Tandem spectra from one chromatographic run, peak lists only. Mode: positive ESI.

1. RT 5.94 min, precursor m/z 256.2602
- s [> 20 %]: 174.0813, 214.0066, 220.2118, 224.0862, 238.1630, 239.0399
- m [5–20 %]: 118.0114, 135.1543, 137.0101, 159.0851, 184.9402, 188.1519, 192.1706, 196.2036, 198.2388, 201.0749, 208.2151, 210.2156, 221.1517, 228.0473, 229.0513
- w [≤ 5 %]: 163.1279

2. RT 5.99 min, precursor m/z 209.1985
- s [> 20 %]: 191.1659
- m [5–20 %]: 135.1806, 149.1517, 151.0839, 163.1310, 167.9785, 173.0535, 181.1284, 193.0020
- w [≤ 5 %]: 121.0360, 131.0967, 139.0647

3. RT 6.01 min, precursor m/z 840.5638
- s [> 20 %]: 207.9949, 633.5699, 655.5542
- m [5–20 %]: 98.0470, 120.9641, 170.8411, 179.0506, 299.8829, 469.8174, 569.3636, 607.2715, 609.3583
- w [≤ 5 %]: 119.9334, 121.0490, 184.9710, 207.7755, 465.4663, 565.8400, 607.0162

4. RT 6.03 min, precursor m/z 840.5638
- s [> 20 %]: 633.7520, 655.7233, 753.6097
- m [5–20 %]: 208.0512, 654.9520, 673.7440, 734.5146, 742.6497, 755.1035, 808.8759, 821.9573, 822.7502
- w [≤ 5 %]: 341.1965, 656.5843, 661.2935, 682.2505, 726.1140, 735.7635, 755.7177, 782.4973, 797.0463, 804.1493

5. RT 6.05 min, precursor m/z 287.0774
- s [> 20 %]: 177.0486, 217.0358, 269.0592
- m [5–20 %]: 225.0041, 227.0924, 245.9326, 255.1255, 259.1753, 270.0329
- w [≤ 5 %]: 171.0558, 187.0967, 189.0782, 191.0797, 199.2067, 205.1008, 216.0461, 226.2085, 229.1408, 271.0970

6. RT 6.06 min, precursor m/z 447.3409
- s [> 20 %]: 149.0215, 189.0875, 255.0532, 273.0637, 313.0945, 358.8921, 389.1455, 407.7824
- m [5–20 %]: 109.0323, 112.9220, 142.9117, 205.1446, 213.9790, 356.8918, 417.7748

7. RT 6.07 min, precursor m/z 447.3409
- s [> 20 %]: 141.1382, 289.2214, 307.1740, 429.1919, 430.0839, 431.1470, 447.3465
- m [5–20 %]: 99.0566, 169.1099, 255.1540, 273.0161, 298.0207, 313.0316, 328.9376, 331.0240, 352.1752, 375.8414, 384.2417, 386.8431, 389.2903, 391.2653, 410.9239

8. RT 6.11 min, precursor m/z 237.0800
- s [> 20 %]: 116.9665, 195.0333
- m [5–20 %]: 134.9768, 219.0773, 237.0783
- w [≤ 5 %]: 105.0322, 152.9872, 191.0827, 193.0986, 209.0931, 227.9220

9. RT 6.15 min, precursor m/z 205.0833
- s [> 20 %]: 133.0168, 187.1298
- m [5–20 %]: 164.1411, 188.0916
- w [≤ 5 %]: 123.0327, 147.1207, 149.0917, 159.1075, 161.0625

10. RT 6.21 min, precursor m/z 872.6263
- s [> 20 %]: 687.6613, 785.6343
- m [5–20 %]: 588.2399, 854.3290, 855.4462
- w [≤ 5 %]: 425.3470, 577.4272, 702.9919, 774.6354, 786.5753, 787.4824, 810.0514, 814.6013

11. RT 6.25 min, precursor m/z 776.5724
- s [> 20 %]: 591.6744
- m [5–20 %]: 717.8285, 755.7676
- w [≤ 5 %]: 306.2440, 392.0262, 435.0978, 455.2721, 460.7906, 492.0538, 510.3884, 592.3068, 616.2036, 677.6862, 680.6940, 700.1818, 716.3219, 718.5298, 741.6177, 758.6523

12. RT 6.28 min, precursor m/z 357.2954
- s [> 20 %]: 115.0375, 152.1049, 153.1082, 227.9222, 251.1549, 267.9641, 286.1277, 287.1309, 316.8537, 326.8493
- m [5–20 %]: 127.0849, 128.0885, 168.0739, 227.0435, 243.0527, 244.0565, 250.1513, 287.0027, 317.8585
- w [≤ 5 %]: 128.9516, 154.0955, 268.9871

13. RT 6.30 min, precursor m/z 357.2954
- s [> 20 %]: 114.9587, 226.9937, 245.1540, 286.0769, 287.1465, 339.0862
- m [5–20 %]: 113.1086, 133.0017, 251.2270, 288.1473, 297.1117, 321.2781, 340.1697, 341.0923, 348.6978
- w [≤ 5 %]: 244.0173, 250.1141, 283.2759, 295.1777, 299.0008, 311.2412, 313.2328

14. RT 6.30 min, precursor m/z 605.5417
- s [> 20 %]: 95.0843, 109.0997, 121.0995, 265.2488, 605.5412
- m [5–20 %]: 97.0999, 111.1154, 123.1151, 135.1149, 137.1306, 149.1304, 165.1616, 247.2384, 267.2646
- w [≤ 5 %]: 93.0685, 97.0642, 107.0839, 125.1308, 151.1458, 153.1250, 163.1447, 249.2534

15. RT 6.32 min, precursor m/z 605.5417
- s [> 20 %]: 321.3316, 520.0077, 545.0457, 547.3246, 570.3709, 587.3990, 588.3614
- m [5–20 %]: 151.1348, 247.2404, 269.2283, 398.9728, 400.4502, 517.4936, 521.0143, 546.1187, 549.4849, 552.5433, 561.3197, 562.0776, 564.2980, 573.4046, 597.7729

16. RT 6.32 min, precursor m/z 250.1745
- s [> 20 %]: 250.1743
- m [5–20 %]: 153.0677, 227.9220, 241.9840
- w [≤ 5 %]: 95.0477, 98.0949, 105.0324, 127.0855, 135.0786, 138.9907, 149.0582, 152.1049, 154.0942, 164.9174, 204.1347, 223.9737, 227.0243, 232.0692, 232.1289, 232.1651, 233.0325, 237.9172

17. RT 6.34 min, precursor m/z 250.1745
- s [> 20 %]: 204.2131, 232.1937, 233.2010
- m [5–20 %]: 125.1203, 132.1490, 133.0317, 139.0607, 149.9820, 151.1199, 164.9542, 187.1255, 188.0565, 193.1674, 194.2324, 206.1001, 207.9533, 210.0343, 217.9584, 222.1275, 223.1219, 231.0970
- w [≤ 5 %]: 134.0950

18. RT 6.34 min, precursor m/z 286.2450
- s [> 20 %]: 177.0648
- w [≤ 5 %]: 97.0037, 124.9983, 160.9742, 224.9626, 250.1524

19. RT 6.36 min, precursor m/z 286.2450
- s [> 20 %]: 177.1794, 268.2785, 269.2139
- m [5–20 %]: 226.2173, 230.2415, 236.1348, 240.2319, 241.2189, 242.1480, 244.3082, 245.0601, 250.1664, 251.2281, 254.0609
- w [≤ 5 %]: 112.9419, 133.1612, 164.0838, 176.0852, 204.0489, 221.1832, 223.0975, 270.1109

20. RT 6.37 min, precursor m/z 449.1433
- s [> 20 %]: 337.0190, 393.0811
- m [5–20 %]: 260.9886, 449.1422
- w [≤ 5 %]: 147.1146

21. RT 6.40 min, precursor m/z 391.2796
- s [> 20 %]: 113.0992, 148.9563, 279.1304
- m [5–20 %]: 166.9857, 261.0227
- w [≤ 5 %]: 71.0984, 149.8516, 331.1226, 373.2656, 374.3316

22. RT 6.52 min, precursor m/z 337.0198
- s [> 20 %]: 141.0597, 163.0939, 175.0737, 221.1166, 249.1756, 257.3030, 277.1811, 278.9523, 281.0365, 301.2658, 305.1545, 307.0937, 309.0941, 318.3761, 319.2617
- m [5–20 %]: 226.8898, 237.2805, 239.0257, 253.1203, 255.1827, 291.2883, 320.2934

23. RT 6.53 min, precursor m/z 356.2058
- s [> 20 %]: 250.1513, 286.1276, 356.2052
- m [5–20 %]: 127.0848, 152.1048, 168.0743, 204.0504, 238.1514, 316.8537
- w [≤ 5 %]: 154.0952, 206.1622, 267.9641, 320.2285

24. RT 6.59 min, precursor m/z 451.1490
- s [> 20 %]: 331.1256, 377.0863, 387.1872, 395.0941, 433.1479, 451.1543
- m [5–20 %]: 165.0286, 175.0126, 211.0718, 231.0755, 262.9942, 321.0240, 338.0210, 339.0248, 369.1782, 394.0846
- w [≤ 5 %]: 117.0089, 147.0185, 251.7762, 260.9889, 313.1181, 411.7806

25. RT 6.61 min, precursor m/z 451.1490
- s [> 20 %]: 387.2550, 395.1103, 433.0796
- m [5–20 %]: 331.2213, 394.1239, 433.7969
- w [≤ 5 %]: 375.1382, 391.0914, 393.2352, 395.7996, 442.3014

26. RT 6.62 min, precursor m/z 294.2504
- s [> 20 %]: 154.0954, 195.1463, 224.1725, 294.2502
- m [5–20 %]: 142.0955, 277.0737
- w [≤ 5 %]: 113.0695

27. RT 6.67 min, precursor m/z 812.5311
- s [> 20 %]: 207.9508, 605.6448, 627.5601, 714.5911, 725.5192
- m [5–20 %]: 454.3100, 794.2812
- w [≤ 5 %]: 386.2723, 441.1236, 528.2703, 548.4603, 628.4832, 632.0266, 637.9648, 645.6481, 715.4435, 726.1378, 727.9363, 742.4618, 772.8749, 776.6278

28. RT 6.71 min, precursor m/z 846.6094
- s [> 20 %]: 661.6636
- m [5–20 %]: 562.3307, 564.3851, 605.6470, 660.8364, 748.7239, 759.6721, 802.3848
- w [≤ 5 %]: 582.2579, 593.1847, 662.3066, 679.5978, 690.3079, 745.4596, 758.6385, 784.9805, 788.4102, 810.6598, 828.8190, 834.9103

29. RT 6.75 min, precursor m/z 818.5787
- s [> 20 %]: 633.6697, 731.5393
- m [5–20 %]: 677.3376, 776.8531, 800.7365
- w [≤ 5 %]: 184.1260, 368.2610, 605.4755, 619.4676, 627.5419, 631.6877, 634.3320, 635.5674, 688.3765, 721.2867, 732.4225, 755.4785

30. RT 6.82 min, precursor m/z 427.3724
- s [> 20 %]: 101.0584, 111.0426, 129.0529
- m [5–20 %]: 147.0632
- w [≤ 5 %]: 126.8710, 192.9324, 219.1227, 259.0373, 395.3478

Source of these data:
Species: Homo sapiens
Instrument: LTQ Orbitrap Velos
Strain: Calu-3
Method: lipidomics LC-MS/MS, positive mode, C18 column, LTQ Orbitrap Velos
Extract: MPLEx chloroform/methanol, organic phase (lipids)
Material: cultured lung cells, lipid extract
Time: 24 h
Treatment: pandemic H1N1 influenza virus (Cal04)
Study: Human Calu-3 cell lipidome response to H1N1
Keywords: omics, lipidomics, H7N9
